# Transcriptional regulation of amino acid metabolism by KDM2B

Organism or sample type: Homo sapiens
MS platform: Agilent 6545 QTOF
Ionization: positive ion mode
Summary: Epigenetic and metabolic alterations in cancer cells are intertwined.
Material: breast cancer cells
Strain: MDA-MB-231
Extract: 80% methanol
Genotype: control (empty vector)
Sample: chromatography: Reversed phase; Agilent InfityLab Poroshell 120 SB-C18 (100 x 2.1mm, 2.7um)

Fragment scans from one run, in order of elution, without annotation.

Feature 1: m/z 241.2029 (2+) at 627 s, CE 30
(57.0705,8.2) (58.0660,100.0) (69.0707,5.8) (81.0708,17.0) (83.0863,4.3) (84.0813,6.3) (95.0863,5.8) (97.0655,3.5) (105.0339,7.5) (109.1015,6.2) (111.0811,4.1) (121.1012,7.8) (123.1167,32.8) (140.1442,7.1) (149.1321,3.4) (181.1215,4.2) (183.9115,5.1) (205.1230,4.4) (223.1332,3.8) (241.2036,32.4) (342.2617,78.7) (343.2650,15.5)

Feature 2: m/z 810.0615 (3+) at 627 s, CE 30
(197.1281,33.0) (201.0875,16.0) (242.1483,19.3) (243.1344,100.0) (244.1368,14.5) (249.1215,13.4) (272.0887,35.4) (277.1166,31.6) (290.0996,43.4) (385.1319,26.7) (403.1453,42.7) (516.2269,27.4) (702.4719,14.9) (774.0126,14.2) (926.9926,14.7) (948.0087,16.6) (962.0039,39.6) (962.5135,31.2) (962.9952,24.8) (1035.5267,19.9) (1036.0642,18.4) (1718.3851,15.7)

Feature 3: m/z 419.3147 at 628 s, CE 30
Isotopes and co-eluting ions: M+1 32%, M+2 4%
(57.0710,44.0) (71.0864,100.0) (72.0899,3.6) (85.1018,51.2) (86.1054,2.5) (149.0232,79.1) (150.0274,4.8) (167.0353,4.3) (388.2620,2.7)

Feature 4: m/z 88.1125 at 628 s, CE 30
(56.0503,4.1) (60.0818,2.3) (70.0657,100.0) (72.0452,3.0) (72.9988,9.0)

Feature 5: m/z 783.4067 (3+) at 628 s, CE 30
(197.1286,39.2) (201.0879,29.5) (243.1344,100.0) (249.1217,21.0) (272.0885,32.0) (277.1169,25.0) (290.0995,48.2) (385.1380,35.8) (403.1422,58.8) (516.2253,37.2) (914.4825,22.8) (914.9807,22.6) (935.4842,30.5) (935.9971,25.7) (957.0147,30.8) (957.5189,29.3) (971.0088,45.2) (971.4948,53.0) (972.0117,22.7) (1045.0366,21.4) (1198.6510,18.3) (1217.6471,20.4)

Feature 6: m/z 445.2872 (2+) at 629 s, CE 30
(62.9908,4.2) (73.0290,4.0) (80.0551,12.3) (87.0444,11.6) (88.0763,5.4) (89.0606,100.0) (90.0638,6.0) (102.0681,14.6) (124.0814,13.9) (133.0865,68.5) (146.0943,4.9) (154.8517,3.2) (155.0988,7.5) (175.0964,3.4) (177.1132,24.6) (199.1251,4.2) (221.1362,4.2) (301.2904,8.6) (357.3544,8.7) (359.0261,4.1) (371.3349,4.4) (721.0015,3.5)

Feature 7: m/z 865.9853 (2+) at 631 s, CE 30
(173.0920,26.7) (203.1397,39.5) (212.1042,92.0) (219.1135,85.6) (229.1183,29.9) (230.1116,39.6) (313.1518,49.0) (318.1838,28.4) (495.3249,30.0) (594.3989,35.1) (624.3783,39.5) (720.3958,34.4) (723.4313,35.4) (729.3918,33.8) (842.4764,30.4) (941.5638,61.4) (942.5511,28.7) (1040.5958,100.0) (1041.6218,40.2) (1127.6598,43.8) (1155.1613,27.8) (1228.6870,43.9)

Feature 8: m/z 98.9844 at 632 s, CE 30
(55.0552,0.8) (56.9432,0.6) (58.0295,0.6) (70.0663,0.5) (71.0500,1.2) (83.0862,0.8) (98.9846,100.0)

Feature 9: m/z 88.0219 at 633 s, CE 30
(56.0503,6.2) (60.0818,2.6) (68.0504,2.8) (69.0708,6.2) (70.0657,100.0) (72.9989,9.7)

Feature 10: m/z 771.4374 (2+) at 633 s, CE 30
(169.1330,86.4) (183.1497,12.6) (197.1280,83.3) (211.1460,13.5) (229.1183,6.7) (284.1589,8.1) (302.1703,100.0) (303.1742,10.0) (784.4388,8.2) (903.5039,19.5) (904.5063,8.9) (931.4897,29.1) (932.5104,11.2) (1002.5614,55.6) (1003.5853,25.5) (1030.5645,45.7) (1031.5686,21.6) (1212.7294,72.9) (1213.7345,41.9) (1214.7216,12.0) (1240.7220,45.3) (1241.7180,30.7)

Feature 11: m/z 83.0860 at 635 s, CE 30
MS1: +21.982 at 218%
(55.0553,100.0) (56.0503,5.4)

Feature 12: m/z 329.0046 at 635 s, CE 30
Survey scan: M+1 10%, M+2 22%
(57.0709,5.9) (59.0322,4.9) (61.0117,2.9) (71.0863,4.1) (73.0474,2.8) (75.0271,15.3) (77.0423,2.5) (83.0863,3.2) (88.0763,2.9) (89.0605,4.8) (91.0585,3.2) (93.0374,10.2) (97.1018,3.5) (98.9845,100.0) (133.0866,2.2) (174.9930,10.7) (176.9905,3.6) (264.8755,6.9) (282.8888,3.0) (283.1778,3.2)

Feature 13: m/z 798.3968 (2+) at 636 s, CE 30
(169.1330,47.4) (229.1183,24.4) (272.1612,24.2) (542.7485,24.8) (591.2775,45.5) (618.8077,38.4) (633.8212,46.9) (647.8212,24.3) (648.3219,23.6) (696.8552,34.1) (716.8694,38.0) (732.3904,26.2) (737.3785,26.2) (759.8721,27.4) (768.3862,45.0) (774.8917,46.2) (775.4034,34.8) (783.3848,100.0) (783.8888,96.4) (784.4099,29.8) (1002.5804,30.5) (1200.5846,22.0)

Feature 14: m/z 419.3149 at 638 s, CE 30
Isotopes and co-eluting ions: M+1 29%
(57.0710,39.6) (71.0864,100.0) (72.0899,2.2) (85.1019,52.1) (97.0655,2.5) (149.0233,82.4) (150.0274,4.7) (167.0353,4.6)

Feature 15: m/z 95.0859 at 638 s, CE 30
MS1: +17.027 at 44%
(53.0398,11.1) (55.0552,28.1) (67.0552,70.9) (93.0708,9.7) (95.0864,100.0)

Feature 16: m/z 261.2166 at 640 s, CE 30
(57.0709,14.0) (58.0660,14.4) (71.0892,13.1) (84.9605,10.4) (97.0655,9.9) (172.1134,10.7) (179.1177,10.2) (198.1504,100.0) (199.1331,8.7) (215.9128,8.6) (243.2098,10.0)

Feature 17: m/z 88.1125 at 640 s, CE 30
(56.0503,4.7) (60.0818,2.5) (70.0657,100.0) (72.0452,3.3) (72.9988,8.0)

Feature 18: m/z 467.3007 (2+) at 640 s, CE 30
(72.8470,4.6) (73.0290,5.4) (80.0551,16.7) (87.0444,10.1) (89.0605,100.0) (102.0680,12.4) (122.8089,3.5) (124.0811,12.9) (128.0626,3.9) (133.0864,75.0) (140.5890,4.1) (146.0943,6.0) (155.0988,11.7) (177.1131,29.1) (199.1251,4.4) (301.2904,4.4) (581.2612,4.6) (594.7428,4.0) (659.3419,4.3) (738.2530,5.2)

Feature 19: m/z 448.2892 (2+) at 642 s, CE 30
(70.0657,100.0) (71.0693,3.5) (71.3160,4.0) (85.1018,4.6) (86.0970,45.0) (87.0998,3.7) (97.0655,3.2) (132.1020,23.8) (169.1330,24.8) (183.1028,3.4) (197.1288,13.0) (228.1380,3.7) (328.2233,5.4) (427.2784,3.0) (455.2692,14.6) (540.3586,31.0) (541.3601,3.8) (568.3629,82.4) (569.3665,20.9) (736.4921,22.8) (737.4736,6.4) (764.4621,8.6)

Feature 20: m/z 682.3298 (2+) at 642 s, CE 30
(102.0553,10.4) (129.1026,85.8) (136.0761,15.7) (155.0817,32.5) (159.0908,49.4) (172.1091,19.0) (182.0941,12.1) (183.0769,12.0) (200.1040,12.3) (226.1534,68.6) (243.1702,8.5) (244.1658,9.9) (260.1997,27.8) (311.1381,7.7) (329.1445,13.7) (357.2517,100.0) (358.2531,15.0) (727.2784,31.3) (890.3206,20.4) (891.3292,8.6) (977.5568,8.8) (989.3742,15.0)

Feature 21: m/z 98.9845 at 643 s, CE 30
(55.0552,0.7) (70.0657,0.7) (71.0500,1.3) (80.9739,0.5) (83.0862,0.5) (98.9846,100.0)

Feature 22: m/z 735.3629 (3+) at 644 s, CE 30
(209.0917,74.8) (212.0915,45.0) (216.0995,36.4) (226.1186,100.0) (229.1183,42.8) (246.1463,38.8) (284.1610,33.6) (462.1665,33.8) (733.2746,28.3) (792.4092,27.9) (814.3933,31.8) (814.9005,45.1) (815.4082,28.7) (1086.6827,27.8) (1113.6060,28.6) (1183.6423,33.3) (1211.5885,41.8) (1212.5891,36.7) (1324.6490,46.9) (1325.6555,30.2) (1341.6846,83.2) (1342.7106,41.5)

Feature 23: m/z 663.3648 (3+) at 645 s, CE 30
(141.1026,14.4) (147.0451,10.8) (169.0975,36.3) (197.0913,12.6) (214.1185,100.0) (284.0248,11.3) (298.1415,58.8) (327.2048,11.4) (397.2081,19.5) (495.2726,11.2) (553.2973,15.3) (780.9210,21.2) (781.4180,25.6) (796.4016,46.7) (797.4044,22.8) (895.4574,33.2) (1008.5382,37.8) (1009.5414,40.2) (1164.6514,63.6) (1165.6586,33.9) (1263.7319,15.4) (1726.9296,13.2)

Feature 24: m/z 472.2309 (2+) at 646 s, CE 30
(69.0707,5.1) (70.0656,11.0) (76.0225,31.4) (84.0448,4.2) (86.0970,100.0) (87.1006,4.0) (90.0556,23.4) (114.0553,18.2) (183.1491,9.2) (203.1397,5.9) (211.1451,7.9) (244.0939,8.2) (314.1159,6.6) (315.1254,7.5) (326.1688,29.4) (343.1982,7.3) (429.1779,7.3) (454.2327,24.2) (497.2754,5.5) (525.2687,15.4) (557.2437,6.0) (628.2734,5.1)

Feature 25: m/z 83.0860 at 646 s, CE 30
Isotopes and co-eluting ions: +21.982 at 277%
(53.0395,3.2) (55.0552,100.0) (56.0503,9.3)

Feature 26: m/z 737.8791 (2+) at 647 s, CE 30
(143.1175,15.6) (166.0852,6.5) (171.1134,12.7) (201.1228,80.2) (229.1180,100.0) (230.1216,7.4) (286.1385,8.5) (300.1571,62.2) (301.1565,9.6) (373.1330,6.5) (388.2257,7.0) (407.2375,8.9) (565.3022,6.9) (775.4514,99.7) (776.4552,34.6) (904.4708,6.7) (961.5034,50.7) (962.5213,21.1) (1076.5450,45.1) (1077.5542,24.3) (1175.5731,12.5) (1246.6089,14.0)

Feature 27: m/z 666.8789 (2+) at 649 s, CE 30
(129.1023,51.8) (157.1339,16.1) (185.1284,22.6) (197.1277,17.6) (204.1345,36.5) (242.1513,100.0) (244.0922,14.7) (278.1169,12.4) (285.1946,19.9) (313.1887,63.3) (315.1325,28.6) (381.2470,15.7) (388.2554,15.4) (398.2778,16.7) (407.1582,19.2) (426.2753,18.2) (428.2104,14.0) (461.1719,14.7) (478.1968,22.4) (591.2780,20.7) (794.4073,32.3) (907.4871,14.6)

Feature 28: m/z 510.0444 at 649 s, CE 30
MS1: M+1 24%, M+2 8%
(192.0110,17.7) (217.0414,12.9) (218.0255,4.1) (222.9809,34.1) (240.9906,60.4) (243.0230,12.0) (245.0366,6.1) (247.0167,4.3) (254.9709,19.4) (263.0493,4.3) (271.0148,12.2) (277.0291,4.0) (285.0669,16.6) (289.0291,100.0) (290.0294,11.1) (300.9579,24.0) (305.0048,3.7) (307.0358,27.1) (317.0404,4.3) (319.0577,4.6) (321.0507,3.5) (363.0469,13.6)

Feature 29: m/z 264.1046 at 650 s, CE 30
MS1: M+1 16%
(55.0552,30.1) (57.0705,35.0) (58.0660,84.8) (69.0707,40.2) (71.0863,33.4) (80.9491,37.0) (109.1015,50.4) (111.0456,35.9) (169.0872,56.5) (177.1268,40.8) (208.8826,48.2) (219.1751,100.0) (242.0519,30.6) (246.1866,45.6)

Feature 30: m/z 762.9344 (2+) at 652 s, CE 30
(129.1025,50.7) (186.1241,47.5) (202.0838,77.5) (215.1386,55.6) (229.1183,45.3) (243.1342,87.5) (246.1463,53.8) (254.1489,31.2) (270.1454,55.9) (300.1577,34.8) (369.1793,87.8) (440.2139,44.7) (504.7846,65.4) (509.3112,67.9) (527.3155,100.0) (528.3276,35.8) (553.2974,39.8) (640.3948,100.0) (755.3430,30.6) (766.4506,33.0) (1008.5383,32.1) (1079.5830,44.2)
